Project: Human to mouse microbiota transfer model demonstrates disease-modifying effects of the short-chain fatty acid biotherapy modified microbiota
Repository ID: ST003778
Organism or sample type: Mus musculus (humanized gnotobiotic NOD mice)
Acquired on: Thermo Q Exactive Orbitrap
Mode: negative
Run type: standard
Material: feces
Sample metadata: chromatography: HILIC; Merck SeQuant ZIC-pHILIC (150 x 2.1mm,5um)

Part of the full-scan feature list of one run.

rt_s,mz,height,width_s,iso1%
726,573.795,3.5e4,23,-
726,617.775,3.3e4,38,-
727,718.760,1.7e5,46,18
727,259.075,8.7e4,15,-
727,314.900,7.9e4,47,-
727,908.706,7.2e4,42,-
727,682.768,6.4e4,28,-
727,431.868,6.3e4,32,-
727,768.732,4.3e4,20,-
728,546.823,2.2e5,195,-
728,640.781,5.4e4,32,-
728,420.877,4.2e4,13,-
728,858.701,4.0e4,23,-
729,179.056,6.4e4,14,-
729,715.752,5.6e4,24,-
729,1036.649,5.3e4,32,-
729,567.801,3.6e4,27,-
729,250.921,3.6e4,47,-
729,428.859,3.5e4,32,-
730,325.904,3.9e4,33,-
731,303.904,4.6e4,36,-
731,673.764,3.9e4,25,-
732,601.803,4.1e4,33,-
733,453.850,5.7e4,38,-
733,504.859,3.9e4,28,-
734,545.814,4.2e4,35,-
734,554.903,3.9e4,15,-
735,193.021,8.7e4,15,-
735,391.917,6.2e4,16,-
735,382.912,4.8e4,11,-
735,485.869,4.3e4,8,-
735,432.888,4.0e4,12,-
736,435.894,7.1e4,14,-
736,338.935,6.7e4,11,-
736,424.904,5.1e4,14,-
737,470.921,8.8e4,12,-
737,258.992,8.4e4,14,-
737,153.028,2.1e5,15,-
737,364.956,1.0e5,13,-
737,404.949,8.6e4,12,-
737,215.029,7.0e4,11,-
737,114.020,5.7e4,16,-
737,250.940,5.6e4,197,-
737,510.912,4.4e4,15,-
737,399.902,3.6e4,13,-
738,298.985,6.5e4,14,-
738,448.939,6.1e4,12,-
739,100.978,5.6e4,23,-
740,379.904,4.4e4,16,-
740,576.885,3.6e4,13,-
741,106.041,7.3e4,5,-
742,100.974,5.6e4,6,-
743,336.420,5.2e4,14,-
744,277.988,9.8e4,16,-
744,445.392,9.5e4,19,-
744,116.072,3.6e4,25,-
745,423.945,1.2e5,16,-
745,151.039,8.5e4,21,-
745,252.009,6.9e4,15,-
745,105.019,5.9e4,13,-
745,389.402,5.0e4,18,-
746,317.981,1.4e5,15,-
746,339.428,1.4e5,16,-
746,383.952,9.9e4,16,-
746,595.880,4.8e4,16,-
746,356.416,4.7e4,20,-
746,462.381,3.4e4,15,-
747,212.017,1.9e5,16,-
747,489.917,1.3e5,16,-
747,359.424,1.2e5,18,-
747,392.410,1.2e5,17,-
747,234.024,9.1e4,15,-
747,306.442,7.0e4,16,-
747,535.290,6.4e4,39,-
747,604.338,3.7e4,15,-
747,303.434,3.6e4,19,-
748,173.082,1.5e5,11,-
748,412.406,8.9e4,18,-
748,133.015,7.6e4,16,-
748,355.047,6.2e4,15,-
748,100.979,5.7e4,11,-
748,357.973,5.5e4,15,-
748,453.379,3.7e4,15,-
749,315.055,8.4e4,15,-
749,498.374,6.6e4,11,-
749,249.083,6.6e4,13,-
749,495.366,4.4e4,21,-
749,347.415,3.3e4,20,-
750,442.384,6.1e4,15,-
750,409.398,4.0e4,22,-
751,421.019,6.5e4,15,-
751,100.993,5.5e4,24,-
751,168.973,4.0e4,59,-
751,461.011,3.5e4,16,-
752,283.067,2.2e5,15,-
752,305.050,4.3e4,16,-
753,526.983,4.9e4,14,-
753,410.943,3.7e4,19,-
756,323.038,5.4e4,16,-
756,352.044,3.3e4,30,-
757,185.971,5.3e4,197,-
757,100.980,5.2e4,11,-
757,345.879,3.2e4,9,-
758,344.096,3.9e4,17,-
758,131.035,3.3e4,83,-
760,154.049,6.5e4,10,-
760,618.806,3.7e4,18,-
760,858.703,3.4e4,9,-
760,331.064,3.3e4,23,-
761,198.038,5.8e4,15,-
761,567.800,4.8e4,11,-
762,241.217,3.3e4,39,-
763,100.991,5.7e4,28,-
765,100.979,6.8e4,13,-
765,841.712,4.4e4,28,-
765,537.913,3.6e4,13,-
765,144.964,3.3e4,30,-
766,576.803,7.9e4,23,-
766,821.714,3.7e4,22,-
766,446.869,3.3e4,16,-
766,398.863,3.3e4,10,-
767,228.956,7.5e4,227,-
767,439.851,5.7e4,28,-
768,492.870,3.7e4,28,-
769,662.771,7.8e4,20,-
769,295.907,5.7e4,151,-
769,620.783,4.1e4,20,-
769,651.778,3.9e4,37,-
769,376.865,3.9e4,24,-
769,673.764,3.7e4,25,-
769,495.836,3.7e4,50,-
769,788.728,3.3e4,22,-
770,100.993,6.2e4,10,-
770,693.765,5.1e4,22,-
770,545.813,3.8e4,27,-
770,365.874,3.2e4,25,-
771,526.836,5.6e4,17,-
771,348.888,5.0e4,26,-
771,406.870,4.1e4,33,-
771,365.375,4.1e4,21,-
771,345.879,3.4e4,8,-
771,776.720,3.4e4,9,-
771,580.812,3.4e4,13,-
771,428.859,3.2e4,26,-
772,96.988,7.3e4,180,-
772,601.802,3.7e4,28,-
772,679.763,3.5e4,17,-
773,654.786,4.2e4,28,-
773,771.742,3.9e4,15,-
773,726.749,3.9e4,14,-
774,95.980,1.2e5,49,-
774,347.995,3.3e4,22,-
775,135.030,2.2e5,16,-
775,579.241,1.5e5,16,38
775,224.803,1.3e5,23,-
775,100.978,5.6e4,14,-
775,573.796,4.4e4,15,-
775,874.692,3.4e4,24,-
776,226.801,8.8e4,21,-
776,215.838,5.8e4,17,-
778,651.941,5.5e4,11,-
779,312.068,8.3e4,10,-
779,545.978,7.1e4,11,-
779,506.145,5.0e4,30,-
779,396.049,4.6e4,15,-
779,322.052,3.5e4,26,-
779,480.005,3.4e4,12,-
780,418.032,7.2e4,12,-
780,440.013,6.6e4,11,-
780,502.014,4.9e4,12,-
781,223.072,1.0e5,19,-
781,169.012,6.1e4,12,-
781,334.049,5.9e4,10,-
781,523.995,4.9e4,15,-
781,125.022,4.6e4,9,-
781,607.978,4.1e4,11,-
781,629.958,4.0e4,13,-
782,382.135,9.6e4,17,25
782,714.476,6.8e4,28,-
782,85.029,3.9e4,15,-
782,184.096,3.4e4,11,-
782,402.922,3.3e4,13,-
783,715.473,7.7e4,19,-
783,202.049,7.6e4,18,-
783,819.903,3.3e4,9,-
784,101.989,8.9e4,322,-
784,191.056,7.1e4,17,-
785,100.993,6.9e4,23,-
786,179.056,1.8e5,17,-
786,181.070,5.3e4,19,-
788,243.049,7.6e4,14,-
789,100.979,5.9e4,41,-
789,100.980,3.4e4,5,-
790,145.979,8.5e4,201,-
790,716.473,3.5e4,48,-
791,165.042,1.2e5,19,-
791,100.974,6.9e4,15,-
791,100.991,4.7e4,24,-
792,220.083,1.1e5,21,-
792,204.031,1.0e5,18,-
